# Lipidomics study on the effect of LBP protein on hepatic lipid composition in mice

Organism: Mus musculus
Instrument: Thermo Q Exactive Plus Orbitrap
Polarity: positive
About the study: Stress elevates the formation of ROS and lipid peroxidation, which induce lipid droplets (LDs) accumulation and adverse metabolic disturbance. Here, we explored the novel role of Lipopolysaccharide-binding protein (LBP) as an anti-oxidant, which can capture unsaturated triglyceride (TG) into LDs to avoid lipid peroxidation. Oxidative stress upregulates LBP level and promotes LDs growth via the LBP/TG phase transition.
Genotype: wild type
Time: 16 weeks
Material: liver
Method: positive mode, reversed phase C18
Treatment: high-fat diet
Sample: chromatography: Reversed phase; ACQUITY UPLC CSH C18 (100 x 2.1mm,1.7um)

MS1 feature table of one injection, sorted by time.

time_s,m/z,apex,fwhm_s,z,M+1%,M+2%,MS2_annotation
53,1031.3328,2.3e6,5,-,-,-,
53,689.2146,2.0e6,8,1,28,-,
53,239.2259,1.7e6,5,-,-,-,
53,550.2367,1.2e6,5,-,-,-,
55,527.1606,1.8e7,8,1,20,5,
55,707.2250,7.1e6,7,1,27,7,
55,869.2780,2.3e6,7,1,37,-,
55,362.0874,1.5e6,6,-,-,-,
55,431.1426,1.1e6,7,-,-,-,
55,537.1700,9.8e5,7,-,-,-,
55,365.1068,5.5e7,9,1,13,3,
55,258.1112,4.4e7,7,1,9,1,
55,522.2053,1.6e7,9,1,20,6,
55,633.1894,1.2e7,6,1,26,5,
55,269.0891,6.5e6,7,1,12,-,C10H12N4O5 [M+H]+
55,342.1408,3.8e6,9,1,15,-,
55,450.1294,2.8e6,7,1,16,-,
55,684.2592,2.6e6,8,1,27,17,
55,487.1677,2.4e6,8,-,-,-,
55,364.1228,2.1e6,7,-,-,-,C12H23NNaO10+
55,795.2422,1.8e6,7,1,34,-,
55,505.1785,1.6e6,7,-,-,-,
55,755.2089,1.2e6,6,-,-,-,
55,384.1526,1.1e6,6,-,-,-,
55,705.1881,1.0e6,9,1,41,-,
55,504.1942,1.0e6,9,-,-,-,
55,612.1843,9.8e5,8,1,41,-,
55,453.1248,9.6e5,8,-,-,-,
55,594.2271,9.4e5,6,-,-,-,
56,360.1514,1.8e7,9,1,13,4,
56,543.1345,1.3e7,9,1,24,11,
56,250.0945,9.3e6,4,-,-,-,
56,325.1141,6.4e6,9,1,15,-,
56,268.1051,5.3e6,6,1,6,-,
56,559.1531,5.2e6,7,1,21,-,C20H24N8NaO10+
56,323.0400,4.4e6,5,-,-,-,
56,501.1459,3.3e6,7,1,25,-,
56,468.1401,3.2e6,7,1,17,-,
56,211.0699,2.9e6,6,-,-,-,C7H12N2O4 [M+Na]+
56,630.1943,2.3e6,8,1,32,-,
56,359.2052,2.2e6,7,1,15,-,
56,417.2473,2.0e6,6,-,-,-,
56,649.1620,1.6e6,7,-,-,-,
56,227.0438,1.4e6,4,-,-,-,
56,652.1764,1.2e6,8,-,-,-,
56,229.1557,1.2e6,5,-,-,-,
56,668.1497,1.0e6,11,-,-,-,
56,263.0748,1.0e6,7,-,-,-,
56,301.5459,9.9e5,9,-,-,-,
57,307.0450,2.2e8,7,1,11,7,
57,381.0808,5.9e7,11,1,14,7,
57,291.0710,5.4e7,7,1,11,2,
57,244.0802,1.4e7,7,1,8,-,
57,575.1270,5.7e6,5,1,26,-,C20H24KN8O10+
57,533.3279,5.1e6,7,1,31,-,
57,427.1103,4.0e6,5,-,-,-,
57,469.0988,3.2e6,7,1,18,-,
57,233.0642,2.4e6,7,-,-,-,
57,480.2799,2.0e6,9,1,24,-,
57,248.1503,1.9e6,8,-,-,-,CAR 4:0;O; C11H21NO5 [M+H]+
57,380.0971,1.9e6,11,-,-,-,
57,332.0975,1.7e6,5,-,-,-,
57,443.0843,1.7e6,5,-,-,-,
57,276.1453,1.7e6,7,-,-,-,
57,205.0692,1.7e6,8,-,-,-,
57,242.1009,1.5e6,3,-,-,-,
57,490.1224,1.5e6,8,-,-,-,
57,310.1771,1.4e6,5,-,-,-,
57,261.1455,1.4e6,5,-,-,-,
57,723.1987,1.2e6,8,1,31,-,
57,288.1453,1.1e6,13,-,-,-,C13H22NO6+
57,512.1044,1.0e6,9,-,-,-,
57,306.1562,1.0e6,5,-,-,-,
57,506.0962,9.1e5,7,-,-,-,
59,265.1129,3.0e6,13,1,13,-,C12H17N4OS+
59,528.0782,2.6e6,7,1,13,-,
59,304.1766,2.4e6,10,1,17,-,CAR 7:1;O2; C14H25NO6 [M+H]+
59,516.3010,1.6e6,7,1,22,-,
59,266.0758,1.4e6,8,-,-,-,
59,203.1513,1.4e6,17,-,-,-,
59,408.1506,1.3e6,4,-,-,-,
59,289.0344,1.2e6,6,-,-,-,
59,322.0560,1.2e6,7,-,-,-,
59,498.2904,1.1e6,10,1,35,-,
59,278.0662,1.1e6,7,-,-,-,
59,262.1659,1.1e6,7,-,-,-,
59,690.1324,9.7e5,9,-,-,-,
60,280.0932,2.7e7,7,1,9,-,C8H20NO6P [M+Na]+
60,203.0535,8.2e6,9,1,7,-,
60,260.0542,7.4e6,8,1,9,8,
60,257.1482,2.9e6,5,-,-,-,C10H22N2NaO4+
60,282.0498,2.5e6,9,1,11,-,
60,221.0195,1.2e6,7,-,-,-,
60,348.9315,1.1e6,8,-,-,-,
61,296.0672,6.7e7,9,1,9,7,C8H20NO6P [M+K]+
61,219.0276,3.1e6,8,-,-,-,
61,201.9346,2.0e6,8,-,-,-,
61,443.0647,1.6e6,6,-,-,-,
61,364.9059,1.2e6,8,-,-,-,
63,321.0595,2.1e6,8,1,10,-,
66,425.1379,9.7e6,9,1,22,6,
66,387.1818,6.1e6,11,1,26,4,
66,404.2085,2.3e6,11,1,27,4,C22H30NO6+
68,266.1529,2.5e6,9,1,14,8,
68,228.1970,1.6e6,11,1,16,-,C13H26NO2+
69,393.2876,3.0e6,9,1,24,-,
69,376.2610,2.3e6,11,1,23,-,
69,463.3664,2.2e6,10,1,28,-,
69,326.2105,1.5e6,9,1,21,6,
70,477.3822,5.8e6,10,1,30,4,
70,453.1695,5.6e6,11,1,25,6,
70,432.2400,4.1e6,11,1,24,5,C24H34NO6+
72,415.2133,4.8e6,9,1,27,5,
72,460.2714,2.2e6,12,1,31,-,C26H38NO6+
74,318.3016,7.0e6,10,1,17,2,
74,362.3279,1.1e6,11,1,28,-,
76,274.2752,4.1e7,11,1,18,2,
76,897.7344,2.4e6,30,1,45,25,
76,895.7192,1.7e6,30,1,59,-,
77,230.2490,1.5e6,11,1,14,-,
81,288.2910,1.0e6,12,1,20,-,
84,361.2753,1.4e6,11,1,26,-,C23H37O3+
84,621.3071,1.2e6,12,1,34,7,
91,546.2854,1.4e6,15,-,-,-,
91,518.3268,1.4e6,12,1,27,-,LPC 18:3; C26H48NO7P [M+H]+
92,606.2987,9.3e6,12,1,33,10,
95,568.3423,2.1e7,13,1,34,6,LPC 22:6; C30H50NO7P [M+H]+
95,590.3245,3.6e6,12,1,35,6,
98,526.2953,4.1e6,12,1,31,6,LPE 22:6; C27H44NO7P [M+H]+
99,544.3422,3.8e7,11,1,30,6,LPC 20:4; C28H50NO7P [M+H]+
99,582.2982,1.0e7,12,1,30,9,
99,566.3242,7.1e6,12,1,30,-,
99,516.3088,9.6e5,12,1,29,-,
100,558.2981,1.1e7,12,1,29,9,
100,494.3264,4.6e6,12,1,25,5,
100,532.2824,1.1e6,12,1,27,9,
101,520.3423,5.0e7,12,1,29,6,LPC 18:2; C26H50NO7P [M+H]+
101,542.3244,9.6e6,12,1,29,-,C26H50NO7P [M+Na]+
103,502.2951,8.8e6,11,1,26,5,
103,524.2772,9.4e5,11,1,33,-,
106,478.2952,2.0e6,14,1,23,4,
110,546.3583,4.1e6,12,1,34,6,LPC 20:3; C28H52NO7P [M+H]+
125,496.3420,1.8e8,11,1,27,5,LPC 16:0; C24H50NO7P [M+H]+
125,518.3242,2.6e7,12,1,28,3,
125,534.2981,1.1e7,12,1,26,9,
125,1013.6593,2.4e6,10,1,49,15,C48H100N2NaO14P2+
125,580.2950,1.0e6,12,1,29,-,
126,586.3124,1.1e6,12,1,32,-,
129,522.3578,2.6e7,17,1,29,6,LPC 18:1; C26H52NO7P [M+H]+
130,454.2949,8.9e6,11,1,24,4,LPE 16:0; C21H44NO7P [M+H]+
130,544.3402,4.7e6,18,1,27,4,
130,560.3140,1.5e6,18,1,31,11,
130,476.2770,8.9e5,11,1,29,-,LPE 16:0; C21H44NO7P [M+Na]+
137,480.3109,5.3e6,11,1,26,5,LPE 18:1; C23H46NO7P [M+H]+
137,583.3270,4.3e6,11,1,27,6,
137,601.3379,4.0e6,11,1,32,7,
139,623.3203,1.3e6,12,1,30,6,
145,510.3582,1.1e6,14,1,30,6,
155,280.2648,2.6e6,18,1,20,2,
176,524.3736,5.0e7,12,1,29,5,LPC 18:0; C26H54NO7P [M+H]+
176,546.3555,5.5e6,11,1,32,5,
176,562.3295,9.9e5,11,1,32,9,
180,256.2646,2.1e6,11,1,18,-,
186,504.3085,1.6e6,11,1,26,5,
187,482.3265,1.3e7,11,1,27,4,
190,282.2804,1.4e7,18,1,19,2,
190,563.5538,1.4e6,10,1,43,10,
266,284.2960,1.0e6,13,1,18,-,
276,310.3118,1.1e6,11,1,20,-,
369,338.3432,2.0e6,8,1,25,3,C22H43NO [M+H]+
374,876.8051,1.6e6,6,1,57,24,TG 52:2; C55H102O6 [M+NH4]+
374,874.7900,1.2e6,6,1,55,-,
437,876.8052,1.6e6,5,1,59,21,TG 52:2; C55H102O6 [M+NH4]+
437,874.7900,1.1e6,5,1,59,-,
458,854.5735,3.0e6,5,1,56,17,C50H81NO8P+
459,804.5578,1.7e6,10,1,50,25,C46H78NO8P [M+H]+
465,512.5064,2.3e6,5,1,35,6,
465,876.8050,2.1e6,5,1,54,24,TG 52:2; C55H102O6 [M+NH4]+
465,874.7900,1.5e6,5,1,63,-,
466,808.5165,2.6e6,9,1,54,14,PS 38:6; C44H74NO10P [M+H]+
470,754.5420,1.0e6,7,1,49,11,
473,874.7895,1.0e6,6,1,53,-,
473,438.5052,9.4e5,7,1,35,-,
474,876.5634,1.0e7,6,1,51,16,
474,830.5730,7.0e6,10,1,53,16,
474,599.5062,6.9e6,6,1,40,9,
474,881.5185,4.7e6,6,1,49,15,
474,859.5369,3.5e6,6,1,55,15,
474,903.5009,1.6e6,7,1,45,15,
478,780.5573,3.9e6,7,1,49,15,C44H78NO8P [M+H]+
480,902.5792,3.5e6,7,1,56,-,PI 38:5; C47H81O13P [M+NH4]+
480,625.5223,1.9e6,7,1,42,11,
480,907.5345,1.5e6,7,1,53,17,
480,885.5526,1.0e6,7,1,53,18,C47H81O13P [M+H]+
481,804.5574,1.6e6,7,1,50,-,PC 38:7; C46H78NO8P [M+H]+
483,730.5417,2.1e6,7,1,46,11,C40H77NO8P+
484,784.5162,3.2e6,8,1,47,12,PS 36:4; C42H74NO10P [M+H]+
484,852.5632,2.4e6,6,1,51,16,
484,575.5059,2.2e6,6,1,41,-,
484,857.5191,1.5e6,7,1,44,-,
484,835.5368,1.1e6,6,1,52,-,
491,756.5572,6.6e6,12,1,47,12,
492,806.5726,2.9e7,7,1,53,14,C46H81NO8P+
492,828.5545,3.6e6,7,1,50,-,C46H80NO8P [M+Na]+
492,689.5625,1.2e6,5,1,33,9,
495,780.5572,3.3e6,8,1,52,-,C44H78NO8P [M+H]+
502,878.5793,1.0e6,7,1,50,16,PI 36:3; C45H81O13P [M+NH4]+
503,876.8048,1.4e6,5,1,60,23,TG 52:2; C55H102O6 [M+NH4]+
503,874.7895,1.0e6,5,1,54,-,
505,782.5729,1.9e7,6,1,46,13,
505,804.5549,2.3e6,6,1,45,-,
510,832.5889,1.3e6,7,1,56,27,PC 40:7; C48H82NO8P [M+H]+
512,764.5261,1.6e6,6,1,47,-,PE 38:6; C43H74NO8P [M+H]+
517,756.5575,1.1e7,7,1,48,13,
517,778.5391,1.2e6,8,1,48,-,
520,744.5572,1.8e6,8,1,45,-,C41H78NO8P [M+H]+
523,806.5725,4.7e8,5,1,52,15,C46H81NO8P+
523,828.5541,4.4e7,7,1,51,14,C46H80NO8P [M+Na]+
523,201.6399,5.5e6,5,2,14,-,
523,1612.1369,5.3e6,5,1,90,-,
523,844.5280,5.2e6,7,1,57,19,
523,896.5428,4.9e6,7,1,53,17,
523,829.0564,3.5e6,5,1,30,-,
523,201.8906,2.8e6,5,-,-,-,
523,201.6460,2.7e6,5,-,-,-,
523,1634.1181,1.8e6,7,1,138,-,
523,201.8967,1.4e6,5,-,-,-,
523,1232.8431,1.2e6,5,-,-,-,
523,422.7632,1.0e6,7,2,37,-,
523,1231.3380,9.9e5,5,2,210,-,
523,817.5612,9.7e5,5,2,135,-,
523,850.6107,9.6e5,5,-,-,-,
523,890.5250,9.4e5,8,1,66,-,
524,928.5931,2.1e6,5,1,54,-,
524,651.5383,1.2e6,5,1,34,-,C43H72O5 [M+H-H2O]+
524,740.5263,1.1e6,5,-,-,-,PE 36:4; C41H74NO8P [M+H]+
525,770.5727,9.6e5,12,-,-,-,C43H81NO8P+
529,832.5882,3.9e7,8,1,53,16,C48H82NO8P [M+H]+
529,854.5703,5.3e6,7,1,51,15,C48H82NO8P [M+Na]+
531,703.5780,6.7e7,7,1,45,10,
531,725.5598,7.6e6,6,1,47,10,
531,706.5414,2.6e6,7,1,37,9,PC 30:0; C38H76NO8P [M+H]+
532,369.3529,7.1e6,7,1,29,-,
534,836.5470,2.4e7,5,1,53,14,PS 40:6; C46H78NO10P [M+H]+
535,858.5291,2.5e6,8,1,56,18,C46H78NO10P [M+Na]+
535,880.5115,1.1e6,7,1,53,17,
538,536.1676,4.5e6,7,1,48,32,
539,754.5387,3.1e6,6,-,-,-,
540,732.5569,4.6e7,5,1,43,11,
540,804.5540,1.7e7,10,1,47,-,
540,876.8041,4.6e6,7,1,65,-,TG 52:2; C55H102O6 [M+NH4]+
540,786.5070,4.2e6,5,1,58,-,
540,874.7877,3.4e6,8,-,-,-,
540,820.5283,1.8e6,12,1,50,-,
540,904.8322,1.0e6,4,-,-,-,
542,764.5258,8.9e7,7,1,49,12,PE 38:6; C43H74NO8P [M+H]+
542,1546.0906,4.3e6,5,1,92,58,
542,1669.1304,3.9e6,7,1,105,58,
542,1651.0832,3.8e6,5,1,92,44,
542,341.3059,1.9e6,8,1,22,-,
542,826.6107,1.8e6,8,1,67,-,
542,1791.1553,1.6e6,5,1,80,-,
542,729.5942,1.3e6,5,-,-,-,C41H82N2O6P+
542,925.5169,1.2e6,10,-,-,-,
542,988.6895,9.3e5,8,-,-,-,
543,782.5724,1.1e9,7,1,50,13,
543,904.5941,1.1e8,7,1,54,17,
543,627.5376,6.9e7,7,1,49,11,
543,887.5676,3.6e7,7,1,48,14,
543,1564.1365,1.1e7,7,1,111,49,
543,932.6258,3.3e6,8,1,52,-,
543,301.5398,1.7e6,8,-,-,-,
543,1774.1284,1.7e6,5,1,85,51,
543,301.5498,1.4e6,10,-,-,-,
543,226.1450,1.2e6,8,-,-,-,
543,645.5481,1.1e6,5,-,-,-,
544,909.5497,1.1e7,10,1,47,18,
544,841.6234,1.0e6,9,-,-,-,
544,840.6248,1.0e6,8,-,-,-,
544,419.3172,8.9e5,6,-,-,-,
546,931.5311,1.1e6,12,1,55,-,
547,808.5878,7.6e7,9,1,52,14,
547,466.5364,5.7e6,5,1,36,-,
547,820.5867,1.1e6,10,-,-,-,
548,790.5409,1.6e7,6,1,49,14,PE 40:7; C45H76NO8P [M+H]+
548,830.5698,1.1e7,7,1,51,-,
548,846.5438,1.6e6,7,1,45,-,
551,540.5369,2.1e6,7,1,37,-,
552,880.5942,3.9e6,6,1,52,-,C45H83O13P [M+NH4]+
552,834.5287,3.2e6,12,1,52,-,
552,577.5211,2.1e6,9,1,42,-,
552,766.5627,2.0e6,8,1,54,-,PG 34:1; C40H77O10P [M+NH4]+
552,863.5673,1.4e6,6,1,50,-,
554,812.5466,2.9e7,9,1,46,16,
554,796.5280,5.9e6,8,1,42,-,
554,603.5368,3.2e6,6,1,38,-,C39H71O4+
554,802.6092,1.6e6,8,1,51,-,
554,758.1927,1.2e6,8,2,104,-,
555,758.5722,9.4e8,7,1,47,13,C42H81NO8P+
555,780.5539,5.4e7,8,1,49,-,C42H80NNaO8P+
555,1516.1355,1.7e7,5,1,88,49,
555,1538.1177,4.9e6,5,1,108,68,
555,781.0560,4.8e6,8,1,31,-,
555,769.5635,2.9e6,5,2,69,-,
555,1159.3368,2.6e6,5,2,104,-,
555,1570.1075,1.9e6,5,1,91,41,
555,301.5453,1.8e6,6,-,-,-,
555,1198.3070,1.4e6,5,-,-,-,
555,1538.6166,1.2e6,5,-,-,-,
555,777.5451,9.7e5,5,2,93,-,
556,848.5424,4.0e6,9,1,50,15,
557,834.6012,1.4e6,12,1,57,37,PC 40:6; C48H84NO8P [M+H]+
557,798.5320,1.1e6,9,-,-,-,
559,820.5880,3.0e6,7,1,52,-,C47H83NO8P+
560,784.5879,6.8e7,7,1,48,13,
560,806.5702,1.1e7,7,1,48,-,
560,705.5934,1.7e6,7,1,53,-,C39H82N2O6P+
560,874.5576,1.1e6,7,1,57,-,
561,822.5437,1.5e6,7,1,48,-,
563,740.5256,3.3e7,7,1,47,12,PE 36:4; C41H74NO8P [M+H]+
563,762.5073,6.4e6,7,1,49,-,
563,784.4944,1.9e6,5,1,44,13,
568,766.5413,2.3e7,5,1,48,12,PE 38:5; C43H76NO8P [M+H]+
568,788.5211,4.8e6,5,1,47,12,
568,810.5041,1.5e6,5,1,42,-,
568,796.5881,1.4e6,7,1,54,-,
569,876.8038,8.9e6,6,1,56,21,TG 52:2; C55H102O6 [M+NH4]+
569,874.7890,5.9e6,6,1,61,-,
569,830.5701,4.1e6,7,1,50,-,
569,902.8199,2.6e6,6,1,68,-,TG 54:3; C57H104O6 [M+NH4]+
569,900.8039,1.8e6,6,1,60,-,
569,848.7731,1.8e6,6,1,62,-,
569,872.7736,1.8e6,8,-,-,-,
569,850.7882,1.5e6,6,1,61,-,
571,808.5878,2.3e7,7,1,51,-,
571,906.6099,4.6e6,7,1,49,14,PI 38:3; C47H85O13P [M+NH4]+
571,629.5534,3.1e6,7,1,44,10,
571,911.5653,2.2e6,7,1,56,19,
571,889.5832,1.6e6,6,1,54,11,
572,784.5883,6.7e7,7,1,49,14,
572,822.5444,1.4e6,7,1,47,17,
574,806.5705,1.0e7,7,1,50,-,
574,874.5577,1.3e6,7,1,51,15,
574,766.5781,9.2e5,6,1,42,-,C44H81NO7P+
575,716.5259,1.2e7,7,1,41,11,PE 34:2; C39H74NO8P [M+H]+
575,746.5731,3.4e6,7,1,44,13,C41H80NO8P [M+H]+
575,738.5081,2.8e6,6,1,47,-,C39H74NO8P [M+Na]+
575,748.5316,1.3e6,7,1,53,-,
575,760.4901,1.0e6,6,1,38,-,
576,834.6039,1.7e6,7,1,57,-,PC 40:6; C48H84NO8P [M+H]+
579,810.6044,6.8e6,7,1,50,15,C46H84NO8P [M+H]+
579,796.5889,4.0e6,7,1,50,13,C45H82NO8P [M+H]+
579,832.5862,1.1e6,8,1,53,-,
581,742.5421,8.6e6,6,1,48,12,PE 36:3; C41H76NO8P [M+H]+
581,764.5243,1.9e6,7,1,45,-,C41H76NO8P [M+Na]+
586,768.5944,1.4e6,7,1,49,14,C44H83NO7P+
588,876.8057,1.0e6,6,1,58,-,TG 52:2; C55H102O6 [M+NH4]+
589,794.6099,1.4e6,7,1,52,-,C46H84NO7P [M+H]+
590,766.5423,4.2e6,6,1,46,-,PE 38:5; C43H76NO8P [M+H]+
592,772.5888,4.3e6,7,1,47,13,C43H82NO8P [M+H]+
593,856.5861,1.1e7,7,1,55,15,
593,810.6045,5.2e6,7,1,56,14,C46H84NO8P [M+H]+
593,742.5421,1.3e6,7,-,-,-,PE 36:3; C41H76NO8P [M+H]+
593,906.6104,1.0e6,7,1,56,21,PI 38:3; C47H85O13P [M+NH4]+
595,834.6043,6.9e7,7,1,55,16,C48H84NO8P [M+H]+
595,924.5742,1.4e6,7,1,56,18,
595,872.5602,1.4e6,7,1,59,21,C48H84KNO8P+
596,724.5314,2.6e6,7,1,45,12,
600,687.4998,9.1e5,7,1,41,11,
604,734.5728,3.9e7,7,1,45,11,
604,756.5549,5.2e6,7,1,43,-,
604,824.5426,9.6e5,7,1,49,-,
607,731.6096,5.7e6,8,1,47,12,C41H84N2O6P+
607,753.5916,1.5e6,5,1,38,-,
608,610.1866,9.2e6,7,1,56,41,
609,850.5576,5.9e6,8,1,52,15,
609,779.5603,9.7e5,5,-,-,-,
611,760.5878,7.0e8,7,1,47,12,C42H83NO8P+
611,782.5695,5.9e7,8,1,46,13,
611,1520.1669,8.0e6,5,1,88,50,
611,783.0711,5.8e6,7,-,-,-,
611,798.5437,5.3e6,8,1,54,18,
611,1542.1485,4.7e6,5,1,105,55,
611,1162.8611,3.4e6,4,2,83,-,
611,771.5773,2.1e6,5,2,139,-,
611,844.5405,1.1e6,9,1,42,-,
612,1592.1643,2.4e6,5,1,73,-,
612,1187.3684,1.3e6,7,2,134,-,
613,792.5570,2.7e7,5,1,47,13,PE 40:6; C45H78NO8P [M+H]+
613,1570.1825,4.1e6,5,1,96,-,
613,807.5779,2.9e6,7,2,91,-,
613,1620.1981,1.9e6,4,1,109,57,
613,1213.3801,1.3e6,4,-,-,-,
613,796.5860,1.0e6,5,2,95,-,
613,768.5567,8.9e5,5,1,60,-,
615,810.6038,3.4e8,6,1,51,15,C46H84NO8P [M+H]+
615,832.5858,3.3e7,8,1,51,14,C46H84NO8P [M+Na]+
615,836.6199,7.7e6,6,1,58,12,
615,848.5597,4.2e6,6,1,37,-,
615,202.6475,3.3e6,6,2,15,-,
